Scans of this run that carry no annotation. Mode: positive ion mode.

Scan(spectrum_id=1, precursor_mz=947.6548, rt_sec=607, ions={
    389.193: 917,
    390.162: 117,
    395.237: 138,
    413.272: 35,
    575.280: 999,
    576.269: 270,
    581.323: 282,
    582.347: 71,
    599.394: 59,
    761.417: 823,
    762.411: 257,
    785.515: 135,
    786.488: 47
})

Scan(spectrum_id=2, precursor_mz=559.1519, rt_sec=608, ions={
    169.094: 402,
    187.107: 648,
    337.195: 311,
    354.784: 165,
    355.180: 496,
    356.196: 89,
    371.174: 88,
    372.128: 91,
    372.440: 150,
    372.771: 276,
    373.147: 999,
    374.008: 89,
    521.006: 91,
    539.281: 471,
    540.353: 258,
    541.148: 959,
    541.787: 80,
    542.273: 80
})

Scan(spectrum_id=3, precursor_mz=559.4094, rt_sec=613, ions={
    169.097: 419,
    170.090: 58,
    187.089: 999,
    187.858: 53,
    229.101: 100,
    337.198: 423,
    338.227: 130,
    354.240: 69,
    354.920: 522,
    355.226: 277,
    356.028: 63,
    372.955: 400,
    373.246: 134,
    374.071: 76,
    523.254: 51,
    540.978: 326,
    541.313: 311,
    542.240: 61
})

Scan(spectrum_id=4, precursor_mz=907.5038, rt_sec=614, ions={
    337.135: 345,
    354.928: 324,
    355.160: 380,
    373.060: 547,
    499.259: 663,
    517.200: 999,
    518.208: 119,
    522.945: 212,
    523.312: 618,
    540.353: 190,
    540.697: 121,
    541.296: 926,
    685.350: 107,
    703.292: 112,
    709.355: 200,
    727.211: 187,
    889.472: 775,
    890.509: 146
})

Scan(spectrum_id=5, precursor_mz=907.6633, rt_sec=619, ions={
    295.167: 138,
    337.218: 378,
    355.220: 504,
    373.050: 515,
    481.237: 184,
    499.237: 657,
    505.264: 192,
    517.205: 999,
    518.260: 188,
    522.904: 216,
    523.265: 606,
    541.364: 303,
    667.323: 200,
    685.340: 670,
    703.332: 430,
    727.441: 283,
    889.500: 699,
    890.417: 170
})

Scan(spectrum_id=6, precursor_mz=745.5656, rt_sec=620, ions={
    337.206: 433,
    354.245: 38,
    354.742: 72,
    355.152: 306,
    356.143: 84,
    372.713: 75,
    373.214: 313,
    505.222: 52,
    522.921: 107,
    523.264: 323,
    524.357: 106,
    540.145: 39,
    541.315: 999,
    542.301: 369,
    558.970: 56,
    726.848: 73,
    727.438: 452,
    728.485: 177
})

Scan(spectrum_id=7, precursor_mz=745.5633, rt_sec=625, ions={
    337.182: 634,
    353.157: 113,
    355.127: 590,
    371.181: 139,
    372.870: 228,
    373.188: 490,
    521.264: 264,
    522.338: 158,
    523.307: 700,
    524.366: 186,
    539.200: 233,
    541.285: 999,
    542.325: 248,
    707.395: 153,
    725.383: 643,
    726.448: 223,
    727.395: 500,
    728.387: 171
})

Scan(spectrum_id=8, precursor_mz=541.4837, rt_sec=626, ions={
    151.125: 71,
    169.121: 786,
    170.128: 83,
    187.111: 611,
    188.076: 63,
    337.210: 445,
    338.200: 72,
    353.182: 65,
    353.999: 81,
    354.431: 178,
    355.173: 979,
    356.203: 69,
    415.331: 56,
    521.238: 238,
    522.299: 90,
    522.660: 107,
    523.262: 999,
    524.288: 222
})

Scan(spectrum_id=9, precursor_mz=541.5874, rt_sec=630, ions={
    151.172: 107,
    169.039: 502,
    170.134: 91,
    187.142: 570,
    319.137: 109,
    336.932: 116,
    337.184: 386,
    338.165: 88,
    354.903: 398,
    355.197: 191,
    355.958: 65,
    357.053: 109,
    463.120: 69,
    505.114: 133,
    505.838: 64,
    506.220: 72,
    523.304: 999,
    524.215: 321
})

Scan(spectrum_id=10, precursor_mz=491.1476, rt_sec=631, ions={
    169.108: 99,
    187.055: 264,
    278.950: 160,
    304.025: 110,
    305.099: 999,
    306.097: 414,
    318.964: 109,
    389.067: 190,
    398.117: 336,
    399.107: 201,
    423.049: 102,
    472.188: 263,
    473.193: 153,
    481.180: 266,
    481.683: 148,
    482.168: 385,
    482.656: 134,
    483.126: 160
})

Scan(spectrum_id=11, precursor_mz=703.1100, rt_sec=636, ions={
    329.198: 105,
    337.180: 294,
    354.780: 200,
    355.189: 353,
    356.148: 80,
    373.025: 97,
    497.240: 480,
    498.206: 134,
    505.328: 139,
    523.302: 552,
    524.341: 216,
    541.279: 137,
    665.387: 139,
    667.306: 139,
    682.576: 70,
    683.319: 999,
    684.365: 293,
    685.277: 639
})

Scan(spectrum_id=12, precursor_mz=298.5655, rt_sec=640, ions={
    139.115: 175,
    147.084: 223,
    185.897: 280,
    189.241: 157,
    201.115: 287,
    218.053: 147,
    251.115: 195,
    252.897: 332,
    256.023: 198,
    261.178: 183,
    267.178: 380,
    268.097: 162,
    277.178: 270,
    278.198: 836,
    279.113: 999,
    279.327: 607,
    281.116: 878,
    287.772: 208
})

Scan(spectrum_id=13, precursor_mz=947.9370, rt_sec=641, ions={
    387.169: 367,
    389.139: 770,
    390.154: 168,
    395.249: 191,
    573.268: 405,
    574.314: 84,
    575.260: 999,
    576.234: 193,
    581.334: 646,
    582.361: 146,
    759.429: 298,
    760.421: 143,
    761.376: 739,
    762.419: 259,
    765.504: 75,
    785.508: 170,
    786.513: 69,
    885.526: 113
})

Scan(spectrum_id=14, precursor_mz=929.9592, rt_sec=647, ions={
    389.163: 491,
    390.176: 112,
    563.381: 55,
    575.266: 459,
    576.259: 133,
    761.438: 999,
    762.393: 432,
    763.371: 51
})

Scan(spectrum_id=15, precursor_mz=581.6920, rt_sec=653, ions={
    227.093: 223,
    377.223: 283,
    378.237: 68,
    413.257: 999,
    414.243: 189
})

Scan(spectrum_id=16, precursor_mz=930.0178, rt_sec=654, ions={
    389.173: 372,
    390.168: 54,
    563.357: 72,
    575.301: 395,
    576.240: 101,
    759.420: 50,
    761.411: 999,
    762.416: 286,
    763.400: 53,
    927.625: 97
})

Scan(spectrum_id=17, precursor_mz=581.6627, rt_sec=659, ions={
    191.075: 30,
    227.103: 172,
    377.230: 359,
    378.240: 210,
    411.240: 94,
    412.222: 148,
    413.252: 999,
    414.167: 173,
    465.223: 69,
    466.198: 292,
    467.253: 50,
    563.298: 39
})

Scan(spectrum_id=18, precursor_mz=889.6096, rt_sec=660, ions={
    295.055: 57,
    312.953: 71,
    337.124: 103,
    354.983: 120,
    373.092: 113,
    480.976: 58,
    481.288: 92,
    498.836: 83,
    499.231: 664,
    505.291: 308,
    516.358: 71,
    517.230: 999,
    518.256: 55,
    522.194: 65,
    523.202: 448,
    691.122: 60,
    871.078: 127,
    871.463: 225
})

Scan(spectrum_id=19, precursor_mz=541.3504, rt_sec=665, ions={
    169.106: 920,
    170.047: 105,
    187.096: 368,
    337.238: 109,
    354.042: 101,
    354.372: 170,
    355.114: 999,
    413.404: 112,
    463.231: 242,
    510.322: 194,
    511.330: 686,
    512.338: 306,
    521.123: 461,
    522.042: 151,
    522.942: 211,
    523.265: 542,
    524.248: 159,
    530.254: 146
})

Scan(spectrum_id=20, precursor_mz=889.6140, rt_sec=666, ions={
    337.217: 80,
    345.112: 100,
    354.875: 69,
    499.257: 286,
    505.275: 236,
    517.259: 399,
    523.136: 226,
    531.305: 133,
    532.273: 177,
    709.302: 142,
    717.327: 200,
    718.374: 737,
    719.390: 209,
    870.320: 64,
    871.460: 154,
    883.594: 999,
    884.558: 422,
    886.597: 101
})

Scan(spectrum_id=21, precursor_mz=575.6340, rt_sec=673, ions={
    326.145: 162,
    327.056: 170,
    339.131: 169,
    353.057: 755,
    355.108: 166,
    455.388: 999,
    456.346: 399,
    461.239: 185,
    465.991: 163,
    495.347: 221,
    518.445: 248,
    531.320: 202,
    533.561: 384,
    549.584: 339,
    551.762: 182,
    556.287: 301,
    558.438: 265,
    567.399: 185
})

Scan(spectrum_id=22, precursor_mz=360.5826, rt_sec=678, ions={
    262.009: 50,
    268.279: 999,
    269.290: 112,
    341.287: 106
})

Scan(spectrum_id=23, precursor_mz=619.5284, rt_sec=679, ions={
    331.117: 137,
    375.030: 115,
    425.355: 137,
    437.221: 278,
    487.252: 118,
    499.365: 999,
    500.213: 314,
    554.894: 137,
    571.205: 168,
    572.350: 156,
    575.392: 293,
    582.254: 141,
    590.776: 115,
    595.019: 138,
    600.417: 185,
    601.210: 405,
    602.309: 218,
    617.423: 178
})

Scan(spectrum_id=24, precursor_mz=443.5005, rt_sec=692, ions={
    177.043: 169,
    234.990: 112,
    261.126: 134,
    265.084: 111,
    314.966: 194,
    317.177: 186,
    327.272: 112,
    331.333: 132,
    341.083: 221,
    343.056: 189,
    351.121: 999,
    358.115: 117,
    390.178: 113,
    409.241: 118,
    424.290: 238,
    425.166: 757,
    425.696: 125,
    427.324: 235
})

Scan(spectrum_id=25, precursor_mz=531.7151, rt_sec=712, ions={
    297.178: 151,
    305.116: 219,
    330.116: 177,
    331.020: 64,
    349.179: 373,
    360.709: 67,
    443.327: 148,
    469.397: 259,
    471.335: 148,
    480.932: 166,
    487.259: 999,
    488.098: 169,
    501.709: 145,
    508.521: 157,
    508.964: 88,
    512.312: 577,
    512.990: 102,
    513.340: 68
})

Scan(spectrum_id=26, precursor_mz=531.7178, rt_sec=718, ions={
    197.022: 422,
    265.124: 304,
    275.120: 500,
    347.178: 555,
    349.124: 999,
    350.223: 547,
    399.210: 294,
    407.148: 326,
    434.116: 375,
    451.222: 337,
    453.147: 312,
    487.281: 590,
    488.319: 576,
    506.305: 391,
    509.452: 308,
    512.350: 370,
    512.898: 317,
    513.216: 433
})

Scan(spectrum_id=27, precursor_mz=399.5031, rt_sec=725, ions={
    168.154: 239,
    217.049: 515,
    259.026: 307,
    300.938: 450,
    306.084: 248,
    311.265: 403,
    327.175: 271,
    351.303: 246,
    352.772: 264,
    363.217: 379,
    378.458: 415,
    380.251: 646,
    380.686: 266,
    381.302: 999,
    382.306: 716,
    385.139: 589,
    387.000: 289,
    390.346: 376
})

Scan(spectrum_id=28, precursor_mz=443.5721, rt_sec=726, ions={
    208.990: 96,
    261.105: 302,
    321.054: 102,
    339.207: 96,
    400.428: 106,
    405.372: 129,
    408.055: 122,
    409.290: 105,
    417.162: 110,
    420.411: 100,
    423.328: 467,
    424.245: 232,
    424.964: 96,
    425.274: 999,
    426.166: 149,
    427.286: 191,
    433.679: 98,
    439.354: 105
})

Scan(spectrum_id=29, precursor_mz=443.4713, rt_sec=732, ions={
    191.045: 180,
    310.150: 999,
    311.176: 326,
    315.167: 109,
    331.272: 112,
    343.347: 105,
    368.319: 99,
    369.150: 154,
    379.296: 112,
    399.232: 93,
    407.261: 301,
    423.280: 465,
    424.277: 386,
    425.305: 351,
    426.356: 239,
    427.357: 204,
    432.861: 100,
    435.116: 96
})

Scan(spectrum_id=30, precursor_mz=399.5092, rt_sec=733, ions={
    245.054: 171,
    253.109: 244,
    258.987: 251,
    297.291: 162,
    299.264: 184,
    299.997: 179,
    308.150: 252,
    327.178: 276,
    339.074: 201,
    350.304: 203,
    353.897: 171,
    358.147: 215,
    361.153: 476,
    370.777: 181,
    379.322: 537,
    380.322: 999,
    381.279: 610,
    386.055: 215
})

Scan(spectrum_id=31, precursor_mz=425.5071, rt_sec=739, ions={
    255.138: 146,
    281.132: 208,
    284.262: 267,
    301.111: 399,
    309.138: 142,
    311.174: 182,
    312.267: 159,
    337.213: 272,
    339.138: 270,
    355.170: 213,
    378.240: 458,
    379.243: 267,
    381.276: 480,
    391.206: 215,
    406.297: 563,
    407.220: 999,
    408.239: 439,
    409.354: 204
})

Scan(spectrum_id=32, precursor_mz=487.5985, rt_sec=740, ions={
    305.096: 201,
    359.185: 176,
    373.193: 617,
    385.355: 177,
    391.159: 134,
    443.278: 217,
    445.328: 325,
    447.107: 167,
    465.114: 172,
    467.188: 183,
    467.990: 150,
    468.353: 197,
    469.418: 380,
    470.418: 328,
    471.311: 283,
    478.261: 999,
    478.770: 337,
    479.231: 270
})

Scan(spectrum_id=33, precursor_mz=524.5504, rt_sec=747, ions={
    232.936: 33,
    313.270: 712,
    314.258: 239,
    331.219: 63,
    357.755: 92,
    358.173: 90,
    358.739: 41,
    359.196: 999,
    359.720: 370,
    360.197: 265,
    360.700: 219,
    479.266: 51,
    480.212: 40
})

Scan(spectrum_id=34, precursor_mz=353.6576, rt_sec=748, ions={
    151.147: 96,
    190.960: 52,
    197.022: 80,
    203.178: 157,
    207.057: 45,
    216.960: 56,
    256.804: 45,
    261.151: 75,
    265.115: 49,
    283.209: 50,
    312.241: 97,
    319.116: 62,
    332.072: 61,
    333.175: 204,
    334.133: 999,
    334.994: 196,
    335.173: 98,
    348.335: 44
})

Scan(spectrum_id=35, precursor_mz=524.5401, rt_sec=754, ions={
    257.255: 75,
    283.162: 163,
    285.163: 82,
    327.132: 306,
    359.194: 90,
    360.227: 105,
    444.147: 773,
    445.152: 195,
    446.095: 214,
    473.137: 72,
    477.251: 73,
    478.998: 111,
    479.325: 999,
    480.390: 179,
    492.206: 65,
    505.409: 77,
    509.062: 82,
    509.340: 191
})

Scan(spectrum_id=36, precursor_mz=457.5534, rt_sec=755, ions={
    261.062: 499,
    279.178: 811,
    284.280: 586,
    339.108: 857,
    366.312: 537,
    369.277: 999,
    376.098: 692,
    383.147: 508,
    394.272: 547,
    421.330: 812,
    422.930: 532,
    437.152: 695,
    437.325: 529,
    438.298: 576,
    439.260: 938,
    440.310: 837,
    441.397: 706,
    452.116: 565
})

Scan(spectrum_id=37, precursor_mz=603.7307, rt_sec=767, ions={
    349.147: 298,
    385.084: 345,
    393.123: 999,
    394.208: 272,
    399.272: 254,
    453.524: 512,
    517.967: 320,
    522.647: 335,
    526.971: 320,
    541.286: 323,
    550.305: 334,
    559.473: 990,
    560.248: 255,
    561.366: 437,
    566.584: 341,
    585.348: 277,
    592.866: 601,
    594.513: 469
})

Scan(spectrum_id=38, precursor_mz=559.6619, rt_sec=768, ions={
    199.084: 432,
    329.085: 499,
    349.236: 475,
    385.272: 480,
    400.959: 430,
    467.366: 416,
    513.397: 457,
    514.491: 424,
    517.083: 564,
    528.316: 782,
    537.962: 420,
    539.355: 999,
    540.369: 713,
    541.737: 590,
    542.306: 678,
    543.340: 597,
    549.584: 485,
    555.294: 910
})

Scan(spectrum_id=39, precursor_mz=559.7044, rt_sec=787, ions={
    194.928: 137,
    203.959: 580,
    347.178: 433,
    349.153: 448,
    393.303: 547,
    443.335: 338,
    472.397: 94,
    487.241: 301,
    497.178: 86,
    513.241: 376,
    515.268: 629,
    515.412: 191,
    518.210: 394,
    520.053: 368,
    536.960: 227,
    539.366: 999,
    540.303: 125,
    541.365: 204
})

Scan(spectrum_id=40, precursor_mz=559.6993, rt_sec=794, ions={
    254.029: 999,
    318.960: 314,
    349.126: 556,
    350.108: 269,
    375.178: 342,
    395.209: 267,
    467.241: 267,
    471.428: 376,
    495.394: 603,
    499.397: 304,
    515.365: 983,
    516.312: 870,
    527.211: 737,
    540.220: 826,
    543.129: 517,
    549.811: 770,
    551.395: 685,
    554.381: 317
})

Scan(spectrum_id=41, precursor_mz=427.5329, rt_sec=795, ions={
    211.115: 313,
    285.178: 570,
    286.990: 79,
    307.989: 50,
    309.146: 119,
    312.209: 769,
    329.084: 119,
    330.898: 184,
    336.209: 431,
    353.213: 362,
    358.241: 363,
    380.208: 64,
    385.928: 308,
    387.460: 999,
    405.146: 83,
    408.026: 390,
    411.428: 532,
    420.736: 74
})

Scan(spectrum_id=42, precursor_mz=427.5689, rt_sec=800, ions={
    163.157: 404,
    175.948: 404,
    285.170: 395,
    295.299: 568,
    301.011: 380,
    309.270: 519,
    313.241: 432,
    325.202: 702,
    341.774: 445,
    370.680: 402,
    381.360: 462,
    391.376: 377,
    406.230: 406,
    407.289: 697,
    407.696: 380,
    409.229: 999,
    410.396: 497,
    419.974: 441
})

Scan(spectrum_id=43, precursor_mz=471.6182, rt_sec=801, ions={
    266.159: 126,
    293.204: 76,
    327.119: 100,
    329.209: 88,
    338.089: 188,
    339.126: 256,
    341.230: 119,
    391.314: 999,
    392.260: 149,
    408.222: 78,
    415.746: 90,
    428.692: 75,
    435.274: 78,
    441.290: 71,
    451.265: 75,
    452.352: 117,
    463.256: 188,
    469.381: 81
})

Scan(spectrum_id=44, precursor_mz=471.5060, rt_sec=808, ions={
    303.071: 397,
    327.154: 418,
    329.187: 559,
    330.174: 865,
    334.710: 390,
    337.137: 356,
    338.134: 494,
    339.182: 765,
    359.105: 370,
    385.208: 354,
    386.710: 416,
    387.148: 365,
    390.827: 367,
    391.331: 999,
    427.275: 510,
    428.230: 457,
    435.243: 428,
    449.227: 611
})

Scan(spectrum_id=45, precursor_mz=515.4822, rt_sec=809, ions={
    212.229: 49,
    240.253: 758,
    241.265: 154,
    268.327: 49,
    395.438: 62,
    423.495: 999,
    424.425: 109,
    435.297: 438,
    436.294: 102,
    495.353: 37,
    496.322: 32,
    497.319: 30,
    513.298: 43
})

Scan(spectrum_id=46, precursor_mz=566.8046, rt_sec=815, ions={
    341.296: 667,
    342.288: 153,
    359.245: 66,
    385.736: 46,
    386.795: 31,
    387.239: 999,
    387.735: 400,
    388.239: 454,
    388.764: 120,
    389.245: 40,
    415.251: 79,
    507.172: 87
})

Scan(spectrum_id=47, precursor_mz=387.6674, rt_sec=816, ions={
    232.951: 72,
    236.959: 39,
    240.969: 92,
    242.992: 66,
    247.024: 32,
    254.091: 244,
    255.101: 123,
    267.218: 41,
    341.291: 999,
    342.259: 261,
    343.266: 39
})

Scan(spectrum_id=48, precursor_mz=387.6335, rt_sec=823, ions={
    123.166: 37,
    181.053: 37,
    233.004: 43,
    241.008: 133,
    246.953: 100,
    254.087: 313,
    255.046: 47,
    267.172: 115,
    329.153: 45,
    330.084: 40,
    333.053: 52,
    341.327: 999,
    342.324: 236,
    343.240: 37,
    345.155: 116,
    368.204: 63,
    368.654: 43,
    371.197: 39
})

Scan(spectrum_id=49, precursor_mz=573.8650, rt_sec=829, ions={
    263.222: 593,
    277.267: 340,
    279.077: 234,
    295.255: 580,
    318.795: 250,
    340.192: 260,
    372.290: 260,
    492.273: 721,
    493.258: 999,
    494.218: 358,
    520.496: 237,
    529.303: 378,
    535.180: 285,
    536.367: 422,
    537.415: 383,
    538.869: 370,
    555.425: 618,
    556.204: 244
})

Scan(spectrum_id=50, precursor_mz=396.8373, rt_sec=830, ions={
    241.133: 100,
    251.175: 227,
    252.218: 63,
    253.176: 76,
    269.189: 292,
    270.180: 76,
    271.189: 148,
    283.225: 79,
    293.195: 357,
    294.193: 62,
    297.239: 86,
    307.222: 178,
    311.203: 999,
    312.231: 259,
    325.232: 241,
    337.214: 80,
    377.282: 879,
    378.295: 260
})

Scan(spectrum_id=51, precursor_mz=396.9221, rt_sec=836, ions={
    185.084: 100,
    211.154: 75,
    237.146: 76,
    241.130: 120,
    251.179: 208,
    269.206: 283,
    270.146: 142,
    271.177: 189,
    293.192: 301,
    294.257: 91,
    297.118: 79,
    307.211: 211,
    311.218: 920,
    312.263: 266,
    325.268: 125,
    335.258: 77,
    377.268: 999,
    378.312: 264
})

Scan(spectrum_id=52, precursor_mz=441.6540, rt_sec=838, ions={
    189.145: 330,
    261.125: 465,
    269.182: 534,
    271.127: 364,
    272.053: 363,
    283.293: 330,
    331.185: 308,
    337.173: 642,
    339.030: 284,
    345.268: 999,
    346.302: 301,
    353.187: 405,
    395.302: 472,
    405.258: 352,
    422.336: 887,
    423.300: 858,
    424.371: 482,
    425.216: 354
})

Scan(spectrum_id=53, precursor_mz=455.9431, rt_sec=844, ions={
    261.049: 389,
    265.172: 376,
    269.055: 349,
    273.120: 358,
    287.123: 574,
    314.197: 377,
    316.149: 356,
    327.189: 635,
    328.230: 999,
    383.325: 348,
    407.272: 579,
    408.732: 500,
    409.168: 418,
    410.395: 355,
    415.215: 370,
    434.226: 707,
    437.402: 460,
    438.246: 610
})

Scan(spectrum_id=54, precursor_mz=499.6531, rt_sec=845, ions={
    255.172: 900,
    256.119: 805,
    331.262: 355,
    373.000: 317,
    427.269: 328,
    435.264: 416,
    441.256: 700,
    451.699: 423,
    455.235: 704,
    457.923: 378,
    458.755: 309,
    465.441: 506,
    477.961: 331,
    479.560: 406,
    480.121: 382,
    480.423: 999,
    481.264: 786,
    495.496: 491
})

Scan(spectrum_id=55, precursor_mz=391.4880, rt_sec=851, ions={
    113.060: 75,
    149.021: 999,
    150.030: 67,
    167.001: 307,
    259.900: 52,
    260.835: 32,
    279.044: 297
})

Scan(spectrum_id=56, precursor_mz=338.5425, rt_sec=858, ions={
    123.155: 85,
    125.133: 59,
    135.121: 88,
    149.112: 169,
    163.164: 121,
    177.160: 169,
    205.148: 63,
    219.206: 120,
    226.121: 65,
    233.228: 100,
    237.084: 75,
    240.230: 130,
    251.242: 48,
    268.226: 55,
    303.300: 992,
    304.241: 170,
    321.313: 999,
    322.315: 255
})

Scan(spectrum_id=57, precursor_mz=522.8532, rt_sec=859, ions={
    271.299: 239,
    297.349: 32,
    298.354: 999,
    299.022: 38,
    299.370: 215,
    325.147: 41,
    368.209: 34,
    421.209: 43,
    445.369: 34,
    479.053: 38,
    502.957: 35
})

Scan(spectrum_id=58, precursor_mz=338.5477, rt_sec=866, ions={
    109.138: 117,
    123.140: 84,
    149.096: 180,
    163.159: 135,
    177.194: 83,
    191.174: 88,
    198.233: 83,
    207.164: 76,
    219.088: 69,
    226.117: 79,
    233.219: 65,
    240.246: 105,
    247.202: 85,
    268.232: 85,
    303.287: 959,
    304.311: 221,
    321.286: 999,
    322.296: 180
})

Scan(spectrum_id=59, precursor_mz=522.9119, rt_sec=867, ions={
    255.154: 76,
    270.312: 455,
    271.330: 115,
    283.179: 76,
    298.336: 999,
    299.317: 180,
    330.769: 144,
    377.222: 65,
    461.331: 71,
    463.278: 62,
    465.337: 145,
    475.330: 103,
    477.144: 60,
    477.367: 67,
    479.358: 82,
    480.054: 66,
    503.256: 60,
    504.294: 70
})

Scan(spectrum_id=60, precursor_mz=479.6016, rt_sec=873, ions={
    197.102: 999,
    239.135: 222,
    265.291: 215,
    311.159: 106,
    329.678: 88,
    337.147: 114,
    356.834: 92,
    357.085: 67,
    432.397: 80,
    444.297: 71,
    449.232: 78,
    457.297: 255,
    457.549: 67,
    457.873: 201,
    458.346: 510,
    458.781: 211,
    459.258: 112,
    460.396: 74
})

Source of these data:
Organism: Fungi
Instrument: amaZon X
Preparation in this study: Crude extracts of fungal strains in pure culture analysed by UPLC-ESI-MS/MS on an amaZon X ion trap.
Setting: root endosphere isolate
Material: crude extract of pure fungal culture
Method: UPLC-ESI-MS/MS, amaZon X
Study: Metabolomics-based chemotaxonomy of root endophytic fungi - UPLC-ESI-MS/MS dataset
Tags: Endophytes, Fungi
